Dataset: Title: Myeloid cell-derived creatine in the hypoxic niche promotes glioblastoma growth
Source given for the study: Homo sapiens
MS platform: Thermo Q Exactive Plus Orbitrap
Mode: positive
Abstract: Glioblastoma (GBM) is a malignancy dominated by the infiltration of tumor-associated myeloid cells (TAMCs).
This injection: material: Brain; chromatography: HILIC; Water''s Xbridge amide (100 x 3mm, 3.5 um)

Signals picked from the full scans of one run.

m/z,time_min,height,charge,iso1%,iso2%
114.091,0.31,7.2e5,-,-,-
74.096,0.45,4.0e5,-,-,-
118.086,0.48,1.3e6,-,-,-
104.107,0.74,1.1e6,-,-,-
118.086,0.78,1.4e6,-,-,-
64.016,0.78,9.2e5,-,-,-
105.042,0.78,7.8e5,-,-,-
84.064,0.78,6.8e5,-,-,-
120.065,0.78,6.7e5,-,-,-
79.029,0.78,6.0e5,-,-,-
74.096,0.78,4.3e5,-,-,-
81.988,0.78,3.6e5,-,-,-
112.896,0.91,5.4e5,-,-,-
117.113,0.98,6.0e5,-,-,-
90.055,1.01,2.2e6,-,-,-
124.087,1.01,5.2e5,-,-,-
120.065,1.04,5.7e5,-,-,-
100.112,1.07,4.5e5,-,-,-
114.091,1.21,6.4e5,-,-,-
112.896,1.21,5.9e5,-,-,-
118.086,1.27,1.3e6,-,-,-
104.107,1.31,9.8e5,-,-,-
114.091,1.47,6.6e5,-,-,-
120.065,1.47,5.8e5,-,-,-
90.055,1.50,2.1e6,-,-,-
104.107,1.50,9.1e5,-,-,-
105.042,1.50,8.1e5,-,-,-
112.896,1.50,5.7e5,-,-,-
118.086,1.70,1.3e6,-,-,-
81.988,1.70,3.6e5,-,-,-
140.002,1.70,1.2e5,-,-,-
64.016,1.74,8.9e5,-,-,-
136.940,1.77,1.6e6,-,-,-
104.107,1.87,8.1e5,-,-,-
76.039,1.90,5.1e5,-,-,-
112.896,1.93,6.1e5,-,-,-
104.107,1.97,9.0e5,-,-,-
83.058,2.00,1.1e5,-,-,-
114.091,2.07,6.7e5,-,-,-
120.966,2.17,3.6e5,-,-,-
105.042,2.23,6.4e5,-,-,-
112.896,2.23,5.7e5,-,-,-
83.058,2.23,1.0e5,-,-,-
281.090,2.23,5.3e4,-,-,-
124.087,2.26,4.9e5,-,-,-
482.368,2.26,5.4e4,-,-,-
90.055,2.33,1.7e6,-,-,-
74.096,2.33,3.9e5,-,-,-
244.787,2.36,5.4e4,-,-,-
118.086,2.43,1.2e6,-,-,-
124.087,2.50,4.6e5,-,-,-
74.096,2.50,3.7e5,-,-,-
83.063,2.50,9.6e4,-,-,-
84.064,2.53,5.6e5,-,-,-
112.896,2.60,5.9e5,-,-,-
67.042,2.60,3.6e5,-,-,-
508.318,2.60,5.3e4,-,-,-
81.988,2.63,3.7e5,-,-,-
262.758,2.66,7.3e4,-,-,-
90.055,2.69,1.8e6,-,-,-
118.086,2.69,1.2e6,-,-,-
104.107,2.69,9.4e5,-,-,-
64.016,2.69,8.2e5,-,-,-
105.042,2.69,7.4e5,-,-,-
492.324,2.69,4.3e5,-,-,-
74.096,2.69,4.3e5,-,-,-
120.966,2.69,3.5e5,-,-,-
83.064,2.69,5.4e4,-,-,-
151.062,2.73,9.1e4,-,-,-
638.336,2.79,2.5e6,1,38,7
679.362,2.79,2.3e6,1,40,9
702.212,2.79,1.0e6,1,66,51
417.126,2.79,7.2e5,1,21,12
457.320,2.79,4.7e5,1,23,-
776.230,2.79,4.4e5,1,72,61
680.478,2.79,3.8e5,1,47,-
721.506,2.79,3.6e5,1,54,-
401.152,2.79,3.1e5,-,-,-
659.264,2.79,2.4e5,-,-,-
850.248,2.79,1.7e5,-,-,-
77.261,2.79,1.6e5,-,-,-
723.141,2.79,1.4e5,-,-,-
343.074,2.79,1.0e5,-,-,-
852.247,2.79,7.1e4,-,-,-
243.134,2.79,6.8e4,-,-,-
743.238,2.79,6.6e4,-,-,-
628.194,2.83,1.7e6,1,52,36
554.175,2.83,1.4e6,1,50,-
675.260,2.83,7.4e5,1,45,-
637.303,2.83,5.5e5,1,29,7
72.703,2.83,4.5e5,-,-,-
122.081,2.83,3.9e5,-,-,-
403.110,2.83,3.4e5,-,-,-
344.226,2.83,2.3e5,-,-,-
358.241,2.83,2.2e5,-,-,-
649.123,2.83,2.0e5,-,-,-
72.081,2.83,1.8e5,-,-,-
836.541,2.83,1.8e5,-,-,-
704.470,2.83,1.3e5,-,-,-
337.142,2.83,8.8e4,-,-,-
885.365,2.83,8.2e4,-,-,-
405.108,2.83,7.8e4,-,-,-
536.166,2.83,5.2e4,-,-,-
531.274,2.86,1.2e6,1,35,-
569.229,2.86,9.2e5,1,31,-
480.157,2.86,5.9e5,-,-,-
655.313,2.86,4.3e5,1,42,-
443.305,2.86,3.2e5,-,-,-
416.267,2.86,2.7e5,-,-,-
575.105,2.86,2.6e5,-,-,-
389.095,2.86,2.4e5,-,-,-
387.136,2.86,1.1e5,-,-,-
74.704,2.86,9.8e4,-,-,-
74.703,2.86,5.1e4,-,-,-
538.519,2.89,6.7e5,1,32,-
460.294,2.89,2.0e5,-,-,-
694.274,2.89,1.2e5,-,-,-
485.289,2.92,1.1e6,-,-,-
372.220,2.92,2.6e5,-,-,-
277.105,2.92,1.4e5,-,-,-
408.368,2.96,9.3e5,-,-,-
350.326,2.96,8.2e5,-,-,-
325.216,2.96,8.2e5,-,-,-
364.342,2.96,5.3e5,-,-,-
112.896,2.96,2.9e5,-,-,-
398.241,2.99,2.4e6,-,-,-
224.056,2.99,2.0e6,-,-,-
394.352,2.99,1.6e6,-,-,-
473.321,2.99,1.1e6,-,-,-
415.281,2.99,1.0e6,-,-,-
114.091,2.99,9.5e5,-,-,-
446.253,3.02,2.1e6,-,-,-
378.263,3.02,1.9e6,-,-,-
482.405,3.02,1.7e6,-,-,-
518.311,3.02,1.3e6,-,-,-
443.334,3.02,6.4e5,-,-,-
591.386,3.05,1.8e6,-,-,-
577.371,3.05,1.6e6,-,-,-
512.415,3.05,1.6e6,-,-,-
295.117,3.05,1.4e6,-,-,-
392.243,3.05,6.6e5,-,-,-
96.372,3.09,2.1e6,-,-,-
528.271,3.09,1.7e6,-,-,-
96.484,3.09,1.2e6,-,-,-
460.269,3.09,1.1e6,-,-,-
346.274,3.09,1.0e6,-,-,-
354.263,3.09,7.3e5,-,-,-
113.012,3.09,6.3e5,-,-,-
60.045,3.09,5.5e5,-,-,-
113.290,3.12,2.2e6,-,-,-
394.258,3.12,2.0e6,-,-,-
387.180,3.12,1.6e6,-,-,-
104.107,3.12,1.1e6,-,-,-
104.071,3.12,6.8e5,-,-,-
385.272,3.12,6.7e5,-,-,-
228.196,3.15,2.2e6,-,-,-
247.166,3.15,2.2e6,-,-,-
118.086,3.15,1.6e6,-,-,-
118.315,3.15,1.4e6,-,-,-
286.249,3.15,1.1e6,-,-,-
391.187,3.15,7.4e5,-,-,-
79.029,3.15,5.7e5,-,-,-
81.988,3.15,4.7e5,-,-,-
346.222,3.18,2.2e6,-,-,-
288.253,3.18,1.8e6,-,-,-
387.248,3.18,1.4e6,-,-,-
465.240,3.18,8.9e5,-,-,-
329.196,3.18,6.0e5,-,-,-
370.258,3.18,4.7e5,-,-,-
274.165,3.18,4.2e5,-,-,-
345.242,3.18,3.6e5,-,-,-
381.182,3.21,1.2e6,-,-,-
588.314,3.21,7.4e5,-,-,-
388.288,3.21,7.3e5,-,-,-
374.337,3.21,6.0e5,-,-,-
376.248,3.21,5.2e5,-,-,-
386.253,3.21,4.0e5,-,-,-
403.175,3.21,2.8e5,-,-,-
241.049,3.21,1.8e5,-,-,-
152.107,3.25,8.9e5,-,-,-
319.226,3.25,7.2e5,-,-,-
259.201,3.25,6.2e5,-,-,-
434.267,3.25,5.5e5,-,-,-
421.153,3.25,5.2e5,-,-,-
362.269,3.25,4.0e5,-,-,-
200.164,3.25,3.2e5,-,-,-
373.233,3.25,3.0e5,-,-,-
108.068,3.25,2.4e5,-,-,-
407.183,3.25,2.3e5,-,-,-
354.227,3.25,2.0e5,-,-,-
131.082,3.25,1.9e5,-,-,-
140.002,3.25,1.7e5,-,-,-
288.180,3.25,1.4e5,-,-,-
327.231,3.28,1.8e6,1,19,-
229.133,3.28,1.4e6,-,-,-
171.149,3.28,1.4e6,1,10,-
489.259,3.28,1.3e6,-,-,-
448.232,3.28,1.0e6,-,-,-
302.269,3.28,1.0e6,-,-,-
400.284,3.28,9.6e5,-,-,-
